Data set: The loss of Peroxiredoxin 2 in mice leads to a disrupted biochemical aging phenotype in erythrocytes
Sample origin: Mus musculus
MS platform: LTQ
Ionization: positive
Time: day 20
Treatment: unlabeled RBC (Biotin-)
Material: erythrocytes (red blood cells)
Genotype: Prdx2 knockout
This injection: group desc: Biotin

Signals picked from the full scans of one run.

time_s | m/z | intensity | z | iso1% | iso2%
342 | 561.4 | 1.1e4 | - | - | -
343 | 793.7 | 8.6e4 | - | - | -
343 | 810.3 | 5.9e4 | - | - | -
343 | 346.2 | 5.0e4 | - | - | -
343 | 671.2 | 4.1e4 | 1 | 67 | -
343 | 679.9 | 2.7e4 | - | - | -
343 | 894.8 | 2.3e4 | - | - | -
343 | 321.2 | 2.1e4 | - | - | -
343 | 742.5 | 1.6e4 | - | - | -
343 | 587.5 | 1.1e4 | - | - | -
343 | 592.4 | 1.1e4 | - | - | -
343 | 816.4 | 6.1e4 | - | - | -
343 | 406.4 | 5.7e4 | - | - | -
343 | 813.5 | 4.8e4 | - | - | -
343 | 823.7 | 4.3e4 | - | - | -
343 | 646.6 | 4.1e4 | - | - | -
343 | 802.0 | 3.9e4 | - | - | -
343 | 847.5 | 1.7e4 | - | - | -
343 | 866.3 | 1.4e4 | - | - | -
343 | 697.3 | 1.1e4 | - | - | -
343 | 848.4 | 2.5e4 | 1 | 77 | -
343 | 460.2 | 1.7e4 | - | - | -
343 | 750.3 | 1.5e4 | - | - | -
343 | 465.3 | 1.2e4 | - | - | -
343 | 569.3 | 1.2e4 | - | - | -
344 | 681.0 | 8.3e4 | - | - | -
344 | 383.5 | 2.5e4 | - | - | -
344 | 584.3 | 2.0e4 | - | - | -
344 | 531.1 | 2.0e4 | - | - | -
344 | 589.5 | 1.7e4 | - | - | -
344 | 826.6 | 9.0e4 | 1 | 58 | -
344 | 825.5 | 8.4e4 | - | - | -
344 | 547.5 | 7.6e4 | - | - | -
344 | 824.4 | 7.0e4 | - | - | -
344 | 553.4 | 5.5e4 | - | - | -
344 | 820.4 | 5.0e4 | - | - | -
344 | 409.2 | 4.8e4 | - | - | -
344 | 798.5 | 4.5e4 | - | - | -
344 | 545.7 | 4.2e4 | - | - | -
344 | 384.3 | 4.2e4 | - | - | -
344 | 530.4 | 3.5e4 | 1 | 44 | -
344 | 802.7 | 3.5e4 | - | - | -
344 | 837.7 | 3.1e4 | - | - | -
344 | 421.3 | 2.6e4 | - | - | -
344 | 424.2 | 2.5e4 | - | - | -
344 | 533.4 | 2.4e4 | - | - | -
344 | 752.5 | 2.2e4 | - | - | -
344 | 443.3 | 2.2e4 | - | - | -
344 | 664.2 | 1.7e4 | - | - | -
344 | 302.3 | 1.7e4 | - | - | -
344 | 523.6 | 1.5e4 | - | - | -
344 | 738.1 | 1.5e4 | - | - | -
344 | 845.3 | 1.4e4 | - | - | -
344 | 507.5 | 1.3e4 | - | - | -
344 | 673.0 | 1.2e4 | - | - | -
344 | 634.5 | 1.1e4 | - | - | -
344 | 494.5 | 1.1e4 | - | - | -
345 | 399.0 | 8.3e4 | - | - | -
345 | 431.4 | 6.2e4 | - | - | -
345 | 501.4 | 4.3e4 | - | - | -
345 | 415.4 | 4.0e4 | - | - | -
345 | 428.1 | 3.9e4 | - | - | -
345 | 822.5 | 3.3e4 | - | - | -
345 | 285.0 | 2.0e4 | - | - | -
345 | 721.5 | 1.6e4 | - | - | -
345 | 430.3 | 1.6e4 | - | - | -
345 | 296.2 | 1.4e4 | - | - | -
345 | 696.2 | 1.1e4 | - | - | -
345 | 427.2 | 4.5e4 | - | - | -
345 | 818.4 | 4.4e4 | 1 | 82 | -
345 | 433.3 | 4.3e4 | - | - | -
345 | 823.3 | 4.1e4 | - | - | -
345 | 780.3 | 2.7e4 | - | - | -
345 | 447.4 | 2.1e4 | - | - | -
345 | 339.3 | 1.9e4 | - | - | -
345 | 271.2 | 1.7e4 | - | - | -
345 | 916.4 | 1.5e4 | - | - | -
345 | 880.6 | 1.3e4 | - | - | -
345 | 863.5 | 1.2e4 | - | - | -
345 | 724.8 | 1.1e4 | - | - | -
345 | 718.3 | 8.1e4 | - | - | -
345 | 413.3 | 7.8e4 | - | - | -
345 | 803.8 | 5.5e4 | - | - | -
345 | 410.1 | 4.8e4 | - | - | -
345 | 842.7 | 3.7e4 | - | - | -
345 | 436.1 | 3.4e4 | 1 | 32 | -
345 | 817.4 | 3.3e4 | - | - | -
345 | 336.5 | 3.3e4 | - | - | -
345 | 850.6 | 3.0e4 | - | - | -
345 | 385.3 | 2.9e4 | - | - | -
345 | 400.4 | 1.9e4 | - | - | -
345 | 267.2 | 1.8e4 | - | - | -
345 | 716.5 | 1.8e4 | - | - | -
345 | 290.1 | 1.7e4 | - | - | -
345 | 228.3 | 1.6e4 | - | - | -
345 | 340.3 | 1.2e4 | - | - | -
346 | 829.8 | 3.3e4 | - | - | -
346 | 361.3 | 3.2e4 | - | - | -
346 | 189.1 | 3.1e4 | - | - | -
346 | 365.4 | 2.7e4 | - | - | -
346 | 322.4 | 2.3e4 | - | - | -
346 | 497.8 | 2.2e4 | - | - | -
346 | 778.5 | 2.1e4 | - | - | -
346 | 452.2 | 2.1e4 | - | - | -
346 | 308.2 | 1.8e4 | - | - | -
346 | 244.2 | 1.7e4 | - | - | -
346 | 702.0 | 1.5e4 | - | - | -
346 | 193.3 | 1.3e4 | - | - | -
346 | 504.3 | 1.2e4 | - | - | -
346 | 386.1 | 4.2e4 | - | - | -
346 | 278.3 | 2.7e4 | - | - | -
346 | 829.4 | 2.5e4 | - | - | -
346 | 423.2 | 2.5e4 | - | - | -
346 | 565.6 | 2.4e4 | - | - | -
346 | 364.2 | 2.1e4 | - | - | -
346 | 502.3 | 1.9e4 | - | - | -
346 | 272.2 | 1.9e4 | - | - | -
346 | 319.6 | 1.9e4 | - | - | -
346 | 857.5 | 1.9e4 | - | - | -
346 | 243.4 | 1.8e4 | - | - | -
346 | 381.3 | 1.5e4 | - | - | -
346 | 878.4 | 1.5e4 | - | - | -
346 | 312.3 | 1.5e4 | - | - | -
346 | 309.2 | 1.3e4 | - | - | -
346 | 448.3 | 1.3e4 | - | - | -
346 | 550.4 | 1.3e4 | - | - | -
346 | 710.9 | 1.2e4 | - | - | -
346 | 277.3 | 1.2e4 | - | - | -
347 | 344.1 | 6.3e4 | - | - | -
347 | 841.7 | 6.1e4 | - | - | -
347 | 719.4 | 4.3e4 | 1 | 46 | -
347 | 445.3 | 4.0e4 | 1 | 37 | -
347 | 825.1 | 4.0e4 | - | - | -
347 | 836.9 | 2.7e4 | - | - | -
347 | 338.1 | 2.7e4 | - | - | -
347 | 405.3 | 2.3e4 | - | - | -
347 | 859.6 | 2.2e4 | - | - | -
347 | 320.2 | 2.1e4 | - | - | -
347 | 821.4 | 2.1e4 | - | - | -
347 | 843.3 | 2.0e4 | - | - | -
347 | 776.5 | 2.0e4 | - | - | -
347 | 852.7 | 1.9e4 | - | - | -
347 | 844.4 | 1.8e4 | - | - | -
347 | 862.4 | 1.7e4 | - | - | -
347 | 499.3 | 1.6e4 | - | - | -
347 | 317.4 | 1.3e4 | - | - | -
347 | 663.3 | 1.1e4 | - | - | -
347 | 375.3 | 4.2e4 | - | - | -
347 | 343.3 | 3.7e4 | - | - | -
347 | 496.2 | 3.0e4 | - | - | -
347 | 345.1 | 2.7e4 | - | - | -
347 | 224.1 | 2.4e4 | - | - | -
347 | 342.3 | 1.9e4 | - | - | -
347 | 257.2 | 1.8e4 | - | - | -
347 | 797.6 | 1.7e4 | - | - | -
347 | 262.1 | 1.6e4 | - | - | -
347 | 666.5 | 1.4e4 | - | - | -
347 | 259.1 | 1.2e4 | - | - | -
347 | 677.7 | 1.1e4 | - | - | -
347 | 118.3 | 1.1e4 | - | - | -
347 | 585.1 | 2.4e4 | - | - | -
347 | 218.2 | 2.1e4 | - | - | -
347 | 886.5 | 1.3e4 | - | - | -
347 | 326.3 | 1.2e4 | - | - | -
348 | 467.2 | 6.0e4 | - | - | -
348 | 174.2 | 3.0e4 | - | - | -
348 | 799.6 | 2.7e4 | - | - | -
348 | 856.7 | 2.6e4 | - | - | -
348 | 412.6 | 2.5e4 | - | - | -
348 | 532.3 | 1.8e4 | - | - | -
348 | 635.5 | 1.2e4 | - | - | -
348 | 252.3 | 1.2e4 | - | - | -
348 | 467.1 | 6.8e4 | 1 | 48 | -
348 | 871.2 | 3.9e4 | - | - | -
348 | 853.7 | 3.4e4 | - | - | -
348 | 298.2 | 2.1e4 | - | - | -
348 | 860.4 | 2.1e4 | - | - | -
348 | 300.2 | 1.9e4 | - | - | -
349 | 868.5 | 8.6e4 | 1 | 67 | -
349 | 217.1 | 4.4e4 | - | - | -
349 | 600.5 | 2.1e4 | - | - | -
349 | 873.6 | 1.7e4 | - | - | -
349 | 683.6 | 1.4e4 | - | - | -
349 | 221.1 | 1.4e4 | - | - | -
349 | 856.1 | 1.3e4 | - | - | -
349 | 586.4 | 2.5e4 | - | - | -
349 | 537.9 | 2.0e4 | - | - | -
349 | 851.7 | 2.0e4 | - | - | -
349 | 366.3 | 1.6e4 | - | - | -
349 | 243.2 | 1.4e4 | - | - | -
349 | 153.2 | 1.3e4 | - | - | -
349 | 264.2 | 1.2e4 | - | - | -
349 | 334.2 | 1.2e4 | - | - | -
349 | 517.5 | 1.1e4 | - | - | -
349 | 180.1 | 6.6e4 | - | - | -
349 | 184.2 | 4.0e4 | - | - | -
349 | 825.9 | 3.0e4 | - | - | -
349 | 362.2 | 2.8e4 | - | - | -
349 | 706.3 | 1.9e4 | - | - | -
349 | 225.2 | 1.5e4 | - | - | -
349 | 162.0 | 1.3e4 | - | - | -
349 | 530.1 | 1.1e4 | - | - | -
349 | 701.6 | 1.1e4 | - | - | -
350 | 210.2 | 4.6e4 | - | - | -
350 | 838.6 | 4.4e4 | - | - | -
350 | 195.0 | 4.2e4 | - | - | -
350 | 455.1 | 4.1e4 | - | - | -
350 | 672.0 | 2.4e4 | - | - | -
350 | 539.8 | 2.2e4 | - | - | -
350 | 236.2 | 2.0e4 | - | - | -
350 | 306.2 | 1.9e4 | - | - | -
350 | 912.4 | 1.4e4 | - | - | -
350 | 687.8 | 1.3e4 | - | - | -
350 | 291.3 | 1.2e4 | - | - | -
350 | 872.7 | 1.6e4 | - | - | -
350 | 233.1 | 1.5e4 | - | - | -
350 | 591.6 | 1.2e4 | - | - | -
350 | 916.1 | 1.2e4 | - | - | -
350 | 317.0 | 1.1e4 | - | - | -
351 | 369.5 | 8.0e4 | - | - | -
351 | 897.5 | 6.0e4 | - | - | -
351 | 375.3 | 4.9e4 | - | - | -
351 | 606.2 | 3.5e4 | - | - | -
351 | 681.9 | 2.6e4 | - | - | -
351 | 598.4 | 2.6e4 | - | - | -
351 | 376.3 | 2.5e4 | - | - | -
351 | 281.2 | 1.5e4 | - | - | -
351 | 648.3 | 1.3e4 | - | - | -
351 | 829.0 | 1.3e4 | - | - | -
351 | 689.0 | 1.3e4 | - | - | -
351 | 855.7 | 1.2e4 | - | - | -
351 | 797.0 | 1.2e4 | - | - | -
351 | 289.1 | 1.1e4 | - | - | -
351 | 288.1 | 1.1e4 | - | - | -
351 | 604.4 | 4.6e4 | - | - | -
351 | 645.7 | 3.6e4 | - | - | -
351 | 897.2 | 3.5e4 | 1 | 77 | -
351 | 888.9 | 3.4e4 | - | - | -
351 | 374.1 | 3.3e4 | - | - | -
351 | 882.5 | 3.1e4 | - | - | -
351 | 840.6 | 2.8e4 | - | - | -
351 | 900.6 | 2.4e4 | - | - | -
351 | 626.7 | 1.9e4 | - | - | -
351 | 295.2 | 1.7e4 | - | - | -
351 | 743.5 | 1.5e4 | - | - | -
351 | 610.1 | 1.4e4 | - | - | -
351 | 666.3 | 1.3e4 | - | - | -
351 | 897.9 | 5.4e4 | - | - | -
351 | 284.3 | 5.0e4 | - | - | -
351 | 605.3 | 4.1e4 | - | - | -
351 | 373.4 | 3.9e4 | - | - | -
351 | 477.8 | 3.7e4 | - | - | -
351 | 425.4 | 2.9e4 | - | - | -
351 | 754.4 | 2.9e4 | - | - | -
351 | 667.7 | 2.1e4 | - | - | -
351 | 285.3 | 2.1e4 | - | - | -
351 | 265.2 | 1.9e4 | - | - | -
351 | 176.1 | 1.8e4 | - | - | -
351 | 358.2 | 1.7e4 | - | - | -
351 | 240.2 | 1.7e4 | - | - | -
351 | 448.2 | 1.6e4 | - | - | -
351 | 260.2 | 1.6e4 | - | - | -
351 | 554.4 | 1.5e4 | - | - | -
351 | 438.4 | 1.3e4 | - | - | -
351 | 116.2 | 1.2e4 | - | - | -
351 | 910.5 | 1.1e4 | - | - | -
351 | 444.2 | 1.1e4 | - | - | -
351 | 886.9 | 1.1e4 | - | - | -
352 | 478.9 | 2.6e4 | - | - | -
352 | 826.7 | 2.5e4 | - | - | -
352 | 755.5 | 2.4e4 | 1 | 39 | -
352 | 902.6 | 2.2e4 | 1 | 81 | -
352 | 402.4 | 2.2e4 | - | - | -
352 | 705.3 | 2.1e4 | - | - | -
352 | 249.1 | 1.7e4 | - | - | -
352 | 261.1 | 1.6e4 | - | - | -
352 | 241.2 | 1.6e4 | - | - | -
352 | 918.2 | 1.5e4 | - | - | -
352 | 612.0 | 1.4e4 | - | - | -
352 | 552.0 | 1.3e4 | - | - | -
352 | 858.9 | 1.3e4 | - | - | -
352 | 495.3 | 1.2e4 | - | - | -
352 | 540.2 | 1.1e4 | - | - | -
352 | 454.0 | 9.1e4 | - | - | -
352 | 769.4 | 8.5e4 | 1 | 34 | -
352 | 579.6 | 4.3e4 | - | - | -
352 | 177.0 | 3.7e4 | - | - | -
352 | 829.7 | 3.3e4 | - | - | -
352 | 681.6 | 3.2e4 | - | - | -
352 | 377.2 | 2.8e4 | - | - | -
352 | 791.6 | 2.7e4 | - | - | -
352 | 547.4 | 2.2e4 | - | - | -
352 | 625.8 | 2.1e4 | - | - | -
352 | 428.1 | 1.7e4 | - | - | -
352 | 214.1 | 1.7e4 | - | - | -
352 | 858.2 | 1.6e4 | - | - | -
352 | 319.3 | 1.4e4 | - | - | -
352 | 875.5 | 1.4e4 | - | - | -
352 | 290.2 | 1.4e4 | - | - | -
352 | 569.3 | 1.3e4 | - | - | -
352 | 277.2 | 1.2e4 | - | - | -
353 | 675.3 | 3.9e4 | 1 | 65 | -
353 | 409.3 | 3.8e4 | - | - | -
353 | 869.7 | 3.2e4 | - | - | -
353 | 148.3 | 2.7e4 | - | - | -
353 | 157.1 | 2.5e4 | - | - | -
353 | 466.1 | 2.5e4 | - | - | -
353 | 434.2 | 2.1e4 | - | - | -
353 | 560.3 | 1.9e4 | - | - | -
353 | 883.1 | 1.7e4 | - | - | -
353 | 511.4 | 1.6e4 | - | - | -
353 | 515.6 | 1.6e4 | - | - | -
353 | 226.2 | 1.5e4 | - | - | -
353 | 873.7 | 1.4e4 | - | - | -
353 | 294.1 | 1.4e4 | - | - | -
353 | 259.4 | 1.4e4 | - | - | -
353 | 725.4 | 1.2e4 | - | - | -
353 | 510.1 | 4.5e4 | - | - | -
353 | 208.2 | 4.0e4 | - | - | -
353 | 624.0 | 3.8e4 | - | - | -
353 | 421.4 | 3.2e4 | - | - | -
353 | 497.5 | 2.6e4 | - | - | -
353 | 510.8 | 2.4e4 | - | - | -
353 | 625.5 | 2.3e4 | - | - | -
353 | 194.3 | 2.2e4 | - | - | -
353 | 582.4 | 2.1e4 | - | - | -
353 | 889.8 | 2.0e4 | - | - | -
353 | 913.7 | 2.0e4 | - | - | -
353 | 828.2 | 1.9e4 | - | - | -
353 | 877.7 | 1.8e4 | - | - | -
353 | 213.1 | 1.8e4 | - | - | -
353 | 537.8 | 1.8e4 | - | - | -
353 | 688.6 | 1.7e4 | - | - | -
353 | 137.1 | 1.4e4 | - | - | -
353 | 684.0 | 1.4e4 | - | - | -
353 | 472.5 | 1.2e4 | - | - | -
353 | 927.6 | 1.1e4 | - | - | -
353 | 627.4 | 1.1e4 | - | - | -
353 | 744.3 | 7.3e4 | 1 | 46 | 17
353 | 336.9 | 3.4e4 | - | - | -
353 | 535.5 | 3.3e4 | 1 | 41 | -
353 | 557.7 | 2.5e4 | 1 | 39 | -
353 | 463.9 | 2.4e4 | - | - | -
353 | 193.1 | 2.2e4 | - | - | -
353 | 219.2 | 1.8e4 | - | - | -
353 | 697.5 | 1.8e4 | - | - | -
353 | 735.3 | 1.6e4 | - | - | -
353 | 446.4 | 1.3e4 | - | - | -
353 | 712.3 | 1.2e4 | - | - | -
353 | 613.9 | 1.2e4 | - | - | -
353 | 476.4 | 1.2e4 | - | - | -
353 | 263.2 | 1.2e4 | - | - | -
353 | 645.2 | 1.1e4 | - | - | -
354 | 449.3 | 9.2e4 | - | - | -
354 | 825.5 | 6.3e4 | - | - | -
354 | 503.5 | 5.1e4 | 1 | 44 | -
354 | 422.2 | 4.4e4 | - | - | -
354 | 492.0 | 3.9e4 | 1 | 50 | -
354 | 404.1 | 3.2e4 | - | - | -
354 | 887.9 | 2.9e4 | - | - | -
354 | 513.7 | 2.3e4 | - | - | -
354 | 519.1 | 1.8e4 | - | - | -
354 | 892.4 | 1.7e4 | - | - | -
354 | 849.6 | 1.6e4 | - | - | -
354 | 901.3 | 1.5e4 | - | - | -
354 | 233.2 | 1.4e4 | - | - | -
354 | 754.0 | 1.3e4 | - | - | -
354 | 524.0 | 1.2e4 | - | - | -
354 | 824.9 | 6.4e4 | - | - | -
354 | 794.7 | 6.3e4 | - | - | -
354 | 405.4 | 5.0e4 | - | - | -
354 | 926.7 | 3.8e4 | - | - | -
354 | 777.9 | 3.6e4 | - | - | -
354 | 776.6 | 3.2e4 | - | - | -
354 | 215.2 | 2.9e4 | - | - | -
354 | 520.0 | 2.8e4 | - | - | -
354 | 513.3 | 2.2e4 | - | - | -
354 | 192.2 | 1.9e4 | - | - | -
354 | 482.2 | 1.7e4 | - | - | -
354 | 846.0 | 1.6e4 | 1 | 64 | -
354 | 437.0 | 1.4e4 | - | - | -
354 | 146.1 | 1.4e4 | - | - | -
354 | 920.4 | 1.2e4 | - | - | -
354 | 262.1 | 1.1e4 | - | - | -
355 | 387.4 | 7.2e4 | - | - | -
355 | 778.6 | 3.8e4 | - | - | -
355 | 911.7 | 2.0e4 | - | - | -
355 | 372.2 | 1.5e4 | - | - | -
355 | 518.7 | 1.4e4 | - | - | -
355 | 890.2 | 1.2e4 | - | - | -
355 | 222.2 | 1.1e4 | - | - | -
355 | 896.6 | 3.2e4 | - | - | -
355 | 956.0 | 2.5e4 | - | - | -
355 | 644.6 | 1.7e4 | - | - | -
355 | 370.6 | 1.7e4 | - | - | -
356 | 160.3 | 3.3e4 | - | - | -
356 | 429.5 | 1.4e4 | - | - | -
356 | 349.2 | 1.2e4 | - | - | -
356 | 855.3 | 1.1e4 | - | - | -
356 | 132.3 | 1.1e4 | - | - | -
